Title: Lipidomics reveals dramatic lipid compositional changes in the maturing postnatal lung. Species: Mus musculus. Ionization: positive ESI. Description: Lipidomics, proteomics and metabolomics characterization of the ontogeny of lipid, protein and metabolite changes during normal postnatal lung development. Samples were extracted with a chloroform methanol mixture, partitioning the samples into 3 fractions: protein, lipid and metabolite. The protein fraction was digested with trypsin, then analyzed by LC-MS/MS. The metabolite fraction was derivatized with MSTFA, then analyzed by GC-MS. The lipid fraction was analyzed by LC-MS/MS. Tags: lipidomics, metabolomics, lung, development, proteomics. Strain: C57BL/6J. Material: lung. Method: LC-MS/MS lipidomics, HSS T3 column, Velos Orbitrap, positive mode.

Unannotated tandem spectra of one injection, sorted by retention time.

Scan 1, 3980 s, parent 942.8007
mz = 594.5341, 615.5734, 621.6273, 626.4865, 627.5627, 641.5101, 645.6172, 668.6328, 669.5740, 687.5768, 759.6093, 883.7300, 924.8188, 925.7620
Intensity = 30, 41, 27, 39, 62, 52, 30, 35, 39, 31, 35, 83, 30, 100

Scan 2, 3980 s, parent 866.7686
mz = 183.9822, 518.4779, 565.5316, 566.4596, 567.4814, 569.4828, 578.5549, 579.5243, 592.5088, 593.4753, 681.6379, 725.7264, 807.6879, 849.6732
Intensity = 32, 19, 15, 27, 34, 17, 28, 35, 37, 52, 16, 27, 30, 100

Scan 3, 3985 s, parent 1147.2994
mz = 149.0428, 223.0623, 225.0436, 237.0774, 238.0780, 239.0741, 240.0746, 299.0586, 311.0958, 312.0963, 313.0939, 355.0657, 359.0262, 361.0256
Intensity = 2, 9, 3, 100, 34, 22, 3, 2, 3, 2, 2, 2, 2, 2

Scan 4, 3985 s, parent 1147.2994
mz = 237.0825, 238.0176, 239.0662, 311.1385, 312.0748, 313.1285, 341.0038, 355.0990, 356.0565, 357.0856, 371.1031, 430.1829, 431.1749, 609.2484
Intensity = 100, 90, 56, 100, 51, 31, 33, 47, 34, 26, 47, 36, 32, 27

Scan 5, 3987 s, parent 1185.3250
mz = 475.3422, 491.4004, 558.5499, 627.6850, 822.5879, 849.6774, 905.6248, 911.7462, 963.2053, 980.0452, 1096.5985, 1125.8239, 1158.8645, 1169.0415
Intensity = 68, 44, 54, 34, 35, 81, 100, 53, 38, 39, 65, 56, 70, 47

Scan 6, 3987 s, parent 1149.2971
mz = 192.2370, 223.0630, 224.0646, 225.0565, 237.0777, 238.0781, 239.0746, 240.0763, 241.0770, 297.7465, 332.3551, 509.2239, 526.4635, 759.3336
Intensity = 3, 11, 4, 6, 100, 46, 44, 13, 3, 3, 3, 3, 3, 3

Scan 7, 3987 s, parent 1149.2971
mz = 237.0732, 238.1013, 239.0807, 311.1899, 313.1549, 356.0628, 357.1880, 373.2070, 387.1918, 431.3101, 460.9614, 523.4128, 610.3932, 834.4301
Intensity = 100, 98, 91, 69, 31, 45, 49, 41, 29, 34, 41, 33, 29, 34

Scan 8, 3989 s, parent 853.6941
mz = 95.0844, 97.1011, 109.1006, 120.9654, 124.9994, 164.0072, 184.0721, 185.0754, 285.2189, 670.6012, 689.6356, 690.6427, 712.6255, 810.6080
Intensity = 2, 2, 2, 18, 5, 29, 100, 11, 2, 2, 2, 26, 25, 4

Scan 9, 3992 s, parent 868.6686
mz = 184.0124, 539.4423, 540.4916, 551.5460, 591.4167, 618.4283, 639.4580, 669.5410, 683.5811, 727.6360, 809.6678, 825.5446, 850.7874, 851.7020
Intensity = 100, 10, 4, 7, 4, 4, 5, 7, 21, 36, 10, 7, 10, 16

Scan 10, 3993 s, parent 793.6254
mz = 489.3645, 511.3683, 513.3694, 515.4019, 537.3590, 539.4028, 565.3622, 593.4551, 594.4398, 595.4694, 621.4590, 622.4755, 652.5325, 793.6322
Intensity = 5, 11, 12, 16, 5, 7, 7, 22, 5, 5, 20, 7, 9, 100

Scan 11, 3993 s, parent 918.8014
mz = 591.5333, 601.4679, 602.6470, 603.6488, 605.5793, 617.5837, 618.5572, 619.5605, 620.7527, 621.5339, 859.7084, 883.8225, 900.8455, 901.7776
Intensity = 40, 34, 70, 86, 34, 52, 91, 88, 34, 55, 31, 100, 64, 89

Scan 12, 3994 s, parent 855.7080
mz = 116.9672, 153.0329, 178.0190, 184.0721, 185.0752, 271.7537, 322.0174, 426.9687, 535.4437, 580.6359, 589.0529, 599.4982, 714.6434, 767.1478
Intensity = 6, 6, 6, 100, 7, 6, 6, 6, 6, 7, 6, 8, 12, 6

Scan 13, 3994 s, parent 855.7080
mz = 184.0273, 551.5107, 552.5951, 571.4531, 581.4427, 582.3960, 599.5688, 627.6036, 713.7142, 714.6083, 796.6725, 812.6239, 837.8527, 838.7365
Intensity = 8, 22, 17, 7, 20, 22, 28, 7, 4, 100, 19, 8, 40, 24

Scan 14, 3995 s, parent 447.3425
mz = 85.1045, 99.0755, 141.0620, 149.0065, 287.9047, 289.0563, 289.9793, 307.1150, 343.0878, 429.3111, 430.3922, 431.1331
Intensity = 20, 16, 80, 4, 4, 100, 1, 38, 1, 3, 2, 11

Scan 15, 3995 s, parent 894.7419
mz = 183.9977, 467.4694, 565.5158, 566.4614, 589.4539, 590.4868, 591.5112, 666.5554, 693.5656, 694.4937, 709.6342, 753.6973, 835.6722, 876.8844
Intensity = 76, 21, 60, 74, 57, 59, 23, 18, 35, 90, 31, 100, 20, 19

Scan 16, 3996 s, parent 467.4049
mz = 97.1229, 109.1068, 111.1212, 123.1115, 125.1171, 137.0867, 155.1084, 165.1187, 183.1423, 193.2080, 211.1640, 221.1793, 239.1815, 449.4328
Intensity = 9, 50, 12, 29, 6, 22, 88, 11, 91, 5, 100, 10, 97, 8

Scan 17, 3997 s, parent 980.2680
mz = 149.0438, 167.0543, 221.0827, 225.0411, 239.0933, 281.0494, 285.0080, 299.0596, 341.0161, 344.9743, 355.0676, 359.0259, 415.0342, 429.0858
Intensity = 67, 27, 65, 53, 38, 46, 30, 100, 33, 19, 77, 95, 36, 20

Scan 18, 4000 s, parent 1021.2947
mz = 443.2917, 471.3777, 533.5297, 691.6151, 693.4531, 855.3069, 965.7476
Intensity = 23, 10, 8, 38, 100, 35, 26

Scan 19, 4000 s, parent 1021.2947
mz = 281.1744, 326.3336, 417.4297, 669.8345, 691.5732, 692.6473, 693.4918, 694.2871, 718.5634, 722.4529, 782.7388, 831.4637, 894.0249, 1002.8083
Intensity = 16, 11, 15, 14, 65, 100, 29, 12, 60, 11, 10, 11, 14, 19

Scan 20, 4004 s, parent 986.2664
mz = 281.1134, 282.0641, 283.0229, 285.1032, 343.0204, 357.1063, 359.0520, 430.1272, 431.0969, 432.1466, 433.0971, 505.1180, 506.1497, 507.1543
Intensity = 69, 36, 61, 39, 37, 49, 32, 30, 100, 69, 42, 46, 54, 65

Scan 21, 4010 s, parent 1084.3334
mz = 237.0167, 238.0168, 281.0703, 311.1055, 355.0266, 356.1290, 385.1309, 386.2013, 445.1526, 459.1241, 608.3252, 682.1888, 756.3218, 1053.3923
Intensity = 100, 40, 12, 27, 18, 9, 11, 12, 12, 11, 10, 13, 10, 10

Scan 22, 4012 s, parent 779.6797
mz = 390.1377, 392.3015, 393.4274, 505.3321, 519.6134, 523.2880, 541.4410, 561.5015, 638.6803, 655.5648, 656.6294, 721.5758, 744.6705, 762.6494
Intensity = 9, 10, 12, 9, 12, 13, 12, 16, 10, 100, 14, 9, 60, 31

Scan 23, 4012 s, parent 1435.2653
mz = 833.1249, 835.7112, 1091.0710, 1182.0742, 1417.6644
Intensity = 80, 36, 82, 82, 100

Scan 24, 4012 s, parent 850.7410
mz = 184.0718, 195.2055, 311.0020, 410.0840, 452.1162, 456.7896, 466.2295, 532.5457, 772.9342
Intensity = 100, 5, 5, 5, 5, 5, 5, 5, 5

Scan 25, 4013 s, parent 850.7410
mz = 184.0607, 505.5071, 507.4450, 522.6780, 567.4537, 577.6433, 595.5548, 623.5455, 709.5709, 791.7136, 792.6896, 819.5839, 832.7301, 833.6819
Intensity = 28, 62, 13, 24, 22, 20, 100, 17, 59, 44, 15, 17, 28, 96

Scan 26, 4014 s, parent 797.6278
mz = 197.0169, 198.0132, 313.1747, 369.2944, 467.3755, 569.4310, 597.4520, 600.5756, 715.5514, 738.7350, 764.5912, 765.6007, 766.6842, 779.6366
Intensity = 100, 34, 30, 13, 36, 22, 64, 21, 22, 17, 14, 33, 14, 53

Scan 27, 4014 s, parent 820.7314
mz = 95.0850, 100.1116, 109.1006, 124.9993, 184.0721, 185.0759, 186.0760, 467.4081, 468.4097, 570.4595, 592.4472, 598.4860, 619.4705, 620.4688
Intensity = 2, 51, 2, 2, 100, 26, 13, 6, 3, 2, 4, 3, 3, 5

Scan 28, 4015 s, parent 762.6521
mz = 184.0275, 233.1520, 465.4365, 467.4238, 489.4114, 495.4465, 496.3977, 517.4425, 523.5786, 545.4912, 573.5121, 577.5334, 727.6615, 745.6980
Intensity = 14, 5, 3, 4, 12, 100, 2, 8, 4, 14, 5, 2, 3, 11

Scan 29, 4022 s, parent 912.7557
mz = 291.1802, 309.2293, 313.2510, 551.5027, 552.4894, 575.5602, 577.5933, 601.6084, 621.4420, 639.5246, 837.7318, 877.7103, 895.0486, 895.7454
Intensity = 2, 5, 2, 100, 2, 3, 2, 1, 12, 31, 2, 36, 4, 19

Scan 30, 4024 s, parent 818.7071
mz = 104.1063, 124.9991, 184.0721, 185.0756, 186.0766
Intensity = 1, 4, 100, 11, 2

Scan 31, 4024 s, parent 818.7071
mz = 184.0085, 185.0116, 185.9930, 353.2332, 469.4659, 489.4162, 515.3447, 545.4410, 563.3604, 591.4902, 619.4794, 647.4980, 800.7528, 801.7565
Intensity = 100, 16, 4, 2, 2, 7, 5, 2, 10, 7, 8, 10, 14, 11

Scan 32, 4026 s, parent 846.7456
mz = 95.0850, 100.1115, 124.9985, 184.0720, 185.0756, 186.0768, 303.2651, 321.2800, 362.3027, 467.4086
Intensity = 1, 25, 3, 100, 19, 5, 3, 1, 2, 2

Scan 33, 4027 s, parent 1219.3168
mz = 311.1362, 313.1682, 341.0325, 357.0419, 371.1184, 372.1589, 429.0654, 431.0525, 444.8839, 521.1995, 577.1993, 829.6532, 977.8893, 1188.3885
Intensity = 100, 38, 94, 70, 39, 77, 38, 62, 52, 26, 34, 30, 28, 37

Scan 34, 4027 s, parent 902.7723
mz = 337.2916, 557.5471, 559.6108, 569.5181, 581.5021, 583.5469, 609.6060, 645.5900, 647.4860, 648.0930, 867.6925, 870.7566, 884.7152, 885.7114
Intensity = 12, 69, 21, 9, 16, 14, 12, 16, 84, 8, 9, 25, 20, 100

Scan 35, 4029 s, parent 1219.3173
mz = 281.0341, 311.0856, 312.1425, 341.9727, 354.9847, 356.0468, 430.1787, 459.1581, 520.5219, 607.1688, 682.3898, 830.3922, 905.2290, 1186.2460
Intensity = 52, 70, 56, 39, 100, 93, 51, 36, 42, 53, 37, 55, 45, 33

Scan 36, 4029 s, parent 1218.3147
mz = 281.0313, 311.1269, 341.0437, 355.0969, 385.1572, 429.0727, 445.3331, 459.0043, 503.2129, 607.1348, 681.1790, 829.2723, 903.4105, 1186.3711
Intensity = 23, 100, 71, 74, 30, 35, 23, 44, 31, 67, 63, 28, 50, 45

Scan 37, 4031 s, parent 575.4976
mz = 123.1457, 149.1481, 161.1261, 163.1664, 221.1570, 239.1794, 245.2962, 263.1801, 301.3183, 313.2422, 319.1995, 335.2596, 483.5118, 501.5192
Intensity = 6, 9, 6, 9, 6, 33, 21, 57, 8, 36, 100, 8, 6, 17

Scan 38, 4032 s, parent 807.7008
mz = 183.9982, 510.4504, 519.5500, 520.4483, 535.5657, 536.4952, 547.3901, 589.6208, 590.5200, 618.5457, 666.5454, 772.6293, 789.6824, 790.7153
Intensity = 44, 17, 26, 23, 16, 22, 24, 21, 48, 36, 17, 55, 16, 100

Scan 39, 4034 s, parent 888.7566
mz = 523.4141, 543.4680, 549.5085, 551.5616, 573.6370, 577.6643, 615.6090, 623.6557, 829.6096, 830.7465, 853.7505, 870.7180, 871.7924, 888.7698
Intensity = 38, 32, 43, 45, 11, 18, 17, 18, 22, 22, 32, 42, 100, 19

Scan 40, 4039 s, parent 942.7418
mz = 313.2018, 337.2311, 595.4762, 596.4810, 597.4955, 621.4937, 623.5074, 645.4913, 647.4984, 649.5187, 696.5383, 697.5453, 907.7921, 925.7046
Intensity = 4, 5, 33, 47, 46, 8, 15, 18, 20, 34, 4, 5, 6, 100

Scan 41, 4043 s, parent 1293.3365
mz = 311.1041, 355.1514, 356.2611, 371.0832, 372.1463, 415.0362, 429.0643, 503.2486, 609.2446, 756.2372, 904.4323, 979.2020, 1053.3387, 1262.3846
Intensity = 65, 96, 87, 100, 45, 51, 53, 69, 55, 49, 76, 77, 56, 89

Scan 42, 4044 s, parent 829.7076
mz = 184.0138, 481.5446, 482.5055, 520.5416, 532.4700, 572.6346, 584.5564, 600.5325, 611.6318, 612.5189, 688.6227, 794.7676, 811.7675, 812.7183
Intensity = 100, 3, 3, 2, 3, 3, 3, 3, 3, 8, 7, 4, 26, 45

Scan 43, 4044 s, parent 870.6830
mz = 184.0260, 521.5400, 522.4731, 523.4932, 541.4475, 549.5280, 591.5376, 652.5935, 653.5912, 671.5508, 685.6868, 835.7876, 852.6531, 853.8009
Intensity = 100, 5, 6, 5, 16, 5, 17, 4, 6, 22, 10, 5, 6, 53

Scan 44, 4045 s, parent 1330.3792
mz = 1057.2502, 1058.3730, 1059.2445, 1279.0261, 1280.4536, 1281.3123, 1282.1913
Intensity = 4, 2, 1, 2, 17, 100, 2

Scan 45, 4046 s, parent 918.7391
mz = 571.4943, 572.4858, 573.4639, 575.5144, 597.5598, 598.4961, 599.4928, 603.5266, 619.5497, 621.5499, 623.4752, 645.6550, 647.4575, 901.6932
Intensity = 27, 67, 60, 13, 19, 31, 37, 9, 12, 14, 10, 11, 10, 100

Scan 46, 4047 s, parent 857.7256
mz = 184.1275, 185.2190, 523.5459, 537.6125, 538.4366, 599.6210, 601.5216, 641.8849, 716.7157, 733.6617, 798.7023, 822.3505, 839.7869, 840.7604
Intensity = 62, 15, 20, 32, 14, 17, 18, 13, 100, 16, 21, 15, 53, 86

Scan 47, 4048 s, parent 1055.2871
mz = 149.0441, 221.0829, 225.0415, 239.0932, 281.0497, 285.0085, 299.0603, 300.0605, 341.0162, 355.0678, 356.0688, 359.0263, 360.0269, 415.0353
Intensity = 69, 77, 63, 46, 47, 48, 97, 32, 27, 100, 43, 77, 28, 32

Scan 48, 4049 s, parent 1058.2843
mz = 149.0438, 221.0824, 225.0411, 239.0932, 281.0496, 285.0071, 299.0592, 300.0596, 301.0565, 355.0675, 356.0689, 357.0647, 359.0259, 361.0243
Intensity = 100, 83, 62, 47, 43, 39, 94, 46, 48, 70, 51, 73, 52, 46

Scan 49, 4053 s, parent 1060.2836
mz = 281.0313, 282.0679, 283.0029, 355.0792, 355.9839, 357.0468, 357.9862, 359.0822, 431.1179, 432.0776, 433.1479, 505.0606, 506.0538, 507.1239
Intensity = 51, 33, 56, 49, 60, 100, 55, 36, 55, 32, 30, 40, 27, 37

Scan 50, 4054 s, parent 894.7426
mz = 184.0139, 546.4832, 547.5094, 596.4801, 597.4945, 598.5143, 599.5179, 600.5048, 601.5168, 648.5128, 649.5056, 677.5564, 859.7620, 877.6844
Intensity = 9, 7, 7, 8, 13, 11, 14, 8, 9, 4, 6, 8, 9, 100

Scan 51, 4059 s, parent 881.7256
mz = 534.5026, 582.5298, 583.4916, 584.4969, 585.4619, 586.5955, 599.5448, 600.4403, 625.6486, 664.7410, 740.7562, 846.8195, 863.6248, 864.7070
Intensity = 5, 5, 10, 18, 7, 7, 5, 9, 11, 5, 33, 12, 17, 100

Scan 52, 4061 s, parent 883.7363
mz = 313.3126, 522.6298, 548.7131, 555.5474, 579.6356, 599.6061, 601.6236, 626.4534, 627.6051, 638.5659, 742.7588, 848.7684, 865.7941, 866.7646
Intensity = 12, 13, 13, 16, 14, 14, 27, 12, 22, 12, 69, 23, 64, 100

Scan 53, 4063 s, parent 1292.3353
mz = 281.0640, 311.0880, 355.0659, 371.0854, 385.0846, 429.0850, 445.1620, 446.0800, 502.9629, 533.1863, 607.2321, 682.0927, 978.2406, 1261.3059
Intensity = 53, 83, 49, 100, 36, 70, 28, 37, 52, 47, 81, 57, 43, 34

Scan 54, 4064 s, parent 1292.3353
mz = 311.0192, 325.1682, 341.1088, 355.0106, 371.0607, 385.1249, 429.0449, 503.0537, 533.2192, 607.1531, 681.2544, 755.2527, 977.1989, 1243.4161
Intensity = 62, 20, 28, 100, 16, 20, 83, 15, 23, 15, 33, 27, 33, 16

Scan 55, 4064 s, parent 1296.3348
mz = 283.0950, 311.0973, 311.9376, 324.9703, 356.0890, 372.9882, 430.1503, 431.0923, 432.3530, 446.0637, 462.0410, 610.7115, 1263.4069, 1278.1571
Intensity = 40, 42, 42, 62, 76, 46, 100, 91, 42, 43, 41, 55, 43, 75

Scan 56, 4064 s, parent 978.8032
mz = 531.4508, 579.5569, 605.4542, 617.5200, 621.3839, 633.7181, 648.5819, 649.5825, 650.6326, 673.5730, 695.7174, 724.5801, 960.8639, 961.7216
Intensity = 45, 62, 30, 32, 30, 32, 63, 30, 54, 32, 45, 31, 100, 59

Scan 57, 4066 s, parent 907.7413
mz = 355.1726, 356.1281, 429.1832, 430.1202, 560.5807, 561.5562, 577.5901, 597.6368, 623.5986, 625.6328, 649.5220, 766.7310, 889.7410, 890.8173
Intensity = 21, 19, 46, 38, 19, 18, 17, 17, 18, 13, 14, 13, 44, 100

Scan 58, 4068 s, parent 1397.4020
mz = 125.9708, 163.0597, 223.0609, 225.0403, 227.1992, 237.0777, 238.0777, 239.0737, 255.0727, 716.5441, 946.9631, 1008.6620, 1094.9617, 1339.5463
Intensity = 6, 12, 11, 10, 7, 100, 15, 10, 6, 7, 6, 7, 6, 7

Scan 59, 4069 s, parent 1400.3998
mz = 149.0419, 163.0591, 201.7884, 223.0601, 237.0774, 238.0778, 239.0749, 311.0966, 316.9889, 317.2440, 659.1296, 1133.6610, 1233.8496, 1276.9973
Intensity = 4, 12, 4, 7, 100, 27, 25, 7, 5, 4, 4, 4, 4, 4

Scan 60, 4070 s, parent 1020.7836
mz = 387.2468, 388.2944, 671.4813, 672.5448, 673.5721, 674.5645, 675.5411, 697.5619, 698.5394, 699.5195, 700.5350, 701.5558, 985.7839, 1003.7683
Intensity = 11, 11, 6, 17, 41, 76, 75, 21, 69, 86, 15, 14, 9, 100

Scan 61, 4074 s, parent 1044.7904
mz = 293.1459, 311.2325, 313.2432, 369.2765, 385.3016, 387.2118, 695.6105, 697.5325, 698.6036, 699.5095, 700.1225, 701.6115, 1009.7401, 1027.7051
Intensity = 2, 3, 2, 2, 2, 4, 2, 51, 2, 100, 4, 6, 3, 49

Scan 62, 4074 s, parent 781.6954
mz = 184.1363, 392.3381, 482.4536, 483.5389, 496.4960, 497.4630, 523.5397, 524.5930, 525.5520, 535.5405, 592.6105, 640.6248, 746.7080, 763.6072
Intensity = 43, 50, 45, 45, 43, 72, 60, 46, 61, 46, 52, 48, 73, 100

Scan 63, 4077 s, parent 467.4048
mz = 97.1163, 109.1104, 111.1378, 123.1146, 137.1185, 151.1417, 155.1407, 165.1071, 183.0822, 193.1924, 211.0880, 212.0874, 239.1239, 449.2595
Intensity = 3, 35, 8, 17, 11, 2, 7, 8, 100, 8, 93, 4, 9, 3

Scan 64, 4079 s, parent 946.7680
mz = 597.4898, 598.4837, 599.4725, 600.5014, 625.5322, 645.4946, 647.5347, 648.5202, 649.5327, 650.5282, 651.5480, 911.7598, 929.7308, 930.5278
Intensity = 7, 14, 16, 5, 4, 4, 4, 12, 21, 19, 23, 6, 100, 4

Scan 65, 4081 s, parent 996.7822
mz = 337.3437, 647.5402, 648.5131, 649.5390, 650.5605, 651.5415, 652.4890, 653.5380, 676.6252, 677.6904, 698.5294, 699.5363, 961.7443, 979.7708
Intensity = 5, 7, 20, 45, 94, 100, 7, 5, 5, 5, 13, 20, 5, 100

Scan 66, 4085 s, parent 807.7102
mz = 184.1347, 313.3462, 491.3629, 495.4387, 513.6219, 523.5214, 533.4776, 551.5527, 552.5713, 569.5172, 618.6003, 772.7965, 789.7974, 790.7280
Intensity = 70, 54, 41, 100, 41, 75, 86, 53, 38, 59, 45, 54, 81, 98

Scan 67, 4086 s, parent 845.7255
mz = 183.9909, 496.4368, 497.4557, 498.4240, 522.4320, 523.4457, 524.4360, 570.4533, 571.4758, 572.4628, 626.5916, 627.5486, 628.5406, 828.6851
Intensity = 13, 15, 18, 12, 7, 12, 8, 7, 15, 12, 7, 15, 19, 100

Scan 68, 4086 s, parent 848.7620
mz = 100.1115, 109.1022, 184.0721, 353.2368, 364.3142, 467.4069, 495.4403, 496.4405, 518.4185, 570.4559, 592.4370, 626.5199, 648.4960, 690.9899
Intensity = 100, 7, 37, 6, 9, 7, 17, 19, 10, 15, 26, 16, 27, 7

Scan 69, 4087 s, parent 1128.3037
mz = 149.0439, 167.0547, 221.0827, 225.0413, 239.0931, 281.0488, 285.0078, 299.0595, 300.0590, 341.0156, 355.0678, 356.0685, 359.0259, 360.0273
Intensity = 73, 25, 90, 74, 53, 41, 48, 100, 23, 34, 98, 43, 98, 30

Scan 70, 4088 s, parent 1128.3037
mz = 149.0438, 167.0542, 221.0827, 225.0412, 239.0931, 281.0493, 285.0077, 299.0596, 341.0156, 344.9742, 355.0675, 359.0258, 415.0342, 429.0854
Intensity = 65, 22, 82, 70, 57, 40, 52, 95, 36, 19, 99, 100, 25, 22

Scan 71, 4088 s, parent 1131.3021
mz = 149.0439, 221.0828, 225.0410, 239.0929, 281.0492, 285.0081, 299.0597, 300.0599, 355.0676, 356.0673, 357.0656, 359.0261, 360.0258, 361.0241
Intensity = 91, 100, 77, 62, 37, 53, 89, 44, 81, 49, 43, 79, 57, 37

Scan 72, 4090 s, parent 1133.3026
mz = 281.0156, 340.9659, 342.9260, 354.9766, 356.0139, 356.9766, 357.9773, 429.0620, 430.0172, 431.0407, 432.0243, 433.0862, 505.0783, 1116.0475
Intensity = 32, 32, 32, 62, 68, 74, 39, 40, 58, 100, 62, 29, 30, 24

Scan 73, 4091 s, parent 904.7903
mz = 313.2171, 559.5621, 583.5106, 599.5000, 623.4657, 631.4729, 634.5169, 647.5643, 648.6445, 649.6522, 869.7585, 872.7568, 886.7742, 887.7473
Intensity = 19, 39, 27, 26, 29, 16, 24, 15, 19, 32, 17, 96, 38, 100

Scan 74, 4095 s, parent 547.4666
mz = 123.0870, 135.0336, 149.0270, 163.0651, 175.1548, 211.1343, 245.1620, 263.1490, 285.1537, 301.1961, 319.2327, 335.2934, 473.4168, 547.4627
Intensity = 8, 9, 10, 10, 8, 39, 24, 69, 34, 10, 100, 8, 15, 75

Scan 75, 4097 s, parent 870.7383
mz = 547.5499, 548.5001, 549.4930, 571.4918, 572.5155, 573.5154, 575.5809, 576.5275, 577.5294, 597.4692, 624.5350, 625.5385, 835.7457, 853.7357
Intensity = 14, 39, 35, 6, 6, 8, 5, 7, 8, 5, 8, 12, 7, 100

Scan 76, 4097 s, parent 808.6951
mz = 95.0853, 95.1213, 177.1922, 184.0721, 185.0758, 243.2346, 403.0500, 433.0173, 496.4398, 497.9203, 564.4677, 592.4976, 730.5532, 786.0245
Intensity = 15, 6, 6, 100, 8, 7, 6, 7, 18, 7, 7, 9, 6, 6

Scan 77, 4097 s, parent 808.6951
mz = 184.1187, 495.4718, 496.4811, 497.3597, 535.4619, 536.5522, 563.5311, 564.5604, 591.5466, 592.5115, 620.7137, 774.7494, 791.1166, 792.5796
Intensity = 10, 22, 39, 5, 21, 61, 16, 31, 24, 66, 5, 23, 5, 100

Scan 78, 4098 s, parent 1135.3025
mz = 282.9885, 342.9834, 355.1092, 356.0447, 357.1130, 358.0850, 359.0811, 429.1496, 430.0769, 431.0563, 432.0659, 433.0823, 434.1370, 505.1702
Intensity = 35, 46, 37, 47, 95, 52, 37, 29, 46, 100, 83, 65, 30, 26

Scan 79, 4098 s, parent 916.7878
mz = 551.6094, 569.4498, 571.4877, 577.6177, 595.6012, 597.5714, 599.5870, 636.5167, 643.5648, 857.3014, 858.8191, 881.7537, 898.9158, 899.7792
Intensity = 51, 26, 100, 44, 34, 19, 23, 18, 26, 17, 17, 39, 57, 97

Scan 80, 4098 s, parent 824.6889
mz = 495.3960, 541.4081, 542.4570, 543.4166, 544.5261, 551.5129, 570.5889, 596.5741, 623.5945, 624.5247, 789.7905, 806.7404, 807.7372, 824.6993
Intensity = 9, 12, 17, 10, 11, 6, 5, 5, 6, 25, 8, 5, 7, 100

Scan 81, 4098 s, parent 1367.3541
mz = 311.2403, 355.0909, 356.0638, 429.0948, 503.1066, 505.1511, 829.2688, 830.1610, 831.2870, 905.3875, 976.8954, 1053.2369, 1335.3843, 1336.3857
Intensity = 34, 55, 42, 100, 34, 35, 38, 35, 36, 39, 44, 71, 39, 56

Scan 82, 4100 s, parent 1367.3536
mz = 280.9643, 310.9907, 341.0621, 355.0710, 356.3235, 429.1642, 445.1914, 459.1010, 460.2557, 504.1342, 682.3348, 756.4747, 978.3480, 1052.2603
Intensity = 34, 23, 21, 100, 18, 45, 18, 28, 24, 27, 34, 50, 37, 76

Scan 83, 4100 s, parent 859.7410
mz = 521.6048, 523.4489, 541.2498, 557.4882, 561.5789, 575.5123, 603.4774, 631.4734, 632.6385, 717.6727, 718.7178, 824.3661, 841.7263, 842.7882
Intensity = 6, 10, 6, 8, 10, 8, 5, 8, 6, 6, 100, 7, 20, 26

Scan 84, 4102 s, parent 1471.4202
mz = 681.6719, 903.5568, 1052.3160, 1200.3378, 1421.6073, 1422.4247
Intensity = 7, 5, 10, 20, 29, 100

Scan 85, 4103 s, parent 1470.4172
mz = 311.0472, 341.0004, 356.3972, 429.1282, 607.3706, 815.6248, 1125.3436, 1198.6655, 1199.2693, 1419.5859, 1421.2021
Intensity = 4, 7, 4, 1, 5, 3, 13, 3, 18, 4, 100

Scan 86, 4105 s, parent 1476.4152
mz = 430.0046, 430.9560, 609.2141, 905.2180, 906.1820, 982.9351, 1055.4504, 1203.1542, 1203.8563, 1204.4723, 1205.3395, 1426.8655, 1427.4905, 1460.1438
Intensity = 2, 2, 3, 6, 4, 3, 13, 7, 3, 11, 6, 62, 100, 21

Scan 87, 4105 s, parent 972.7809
mz = 624.5514, 625.5316, 626.5497, 627.5110, 645.5154, 649.5358, 650.5514, 651.5440, 652.5451, 653.5588, 674.5028, 675.5150, 937.8871, 955.7523
Intensity = 17, 33, 40, 34, 12, 15, 37, 37, 11, 12, 11, 14, 8, 100

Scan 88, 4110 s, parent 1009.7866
mz = 403.2311, 648.4637, 663.6400, 664.6151, 665.6896, 675.9188, 676.6923, 687.4553, 688.4113, 698.6936, 974.7870, 977.8138, 992.0168, 992.8042
Intensity = 8, 9, 33, 64, 9, 11, 13, 10, 19, 8, 19, 52, 22, 100

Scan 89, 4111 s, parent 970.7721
mz = 311.1964, 623.5194, 624.5362, 625.5123, 626.2515, 627.5858, 647.4890, 649.5273, 651.5276, 671.4687, 673.5270, 697.5957, 935.8920, 953.7555
Intensity = 4, 21, 48, 100, 5, 7, 11, 16, 15, 4, 15, 7, 4, 70

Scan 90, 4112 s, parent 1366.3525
mz = 311.0023, 327.1116, 340.9563, 355.0404, 385.1272, 429.0510, 445.1425, 503.0102, 533.0381, 607.1318, 681.1658, 755.2538, 977.2137, 1333.3209
Intensity = 47, 39, 32, 94, 60, 73, 23, 100, 40, 31, 29, 25, 38, 28

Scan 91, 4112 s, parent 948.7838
mz = 599.5474, 600.5422, 601.5696, 602.5564, 603.5444, 649.5670, 650.5635, 651.5378, 652.5284, 653.6262, 913.7174, 930.7585, 931.7987, 932.7295
Intensity = 6, 16, 16, 4, 3, 8, 24, 32, 3, 3, 5, 2, 100, 2
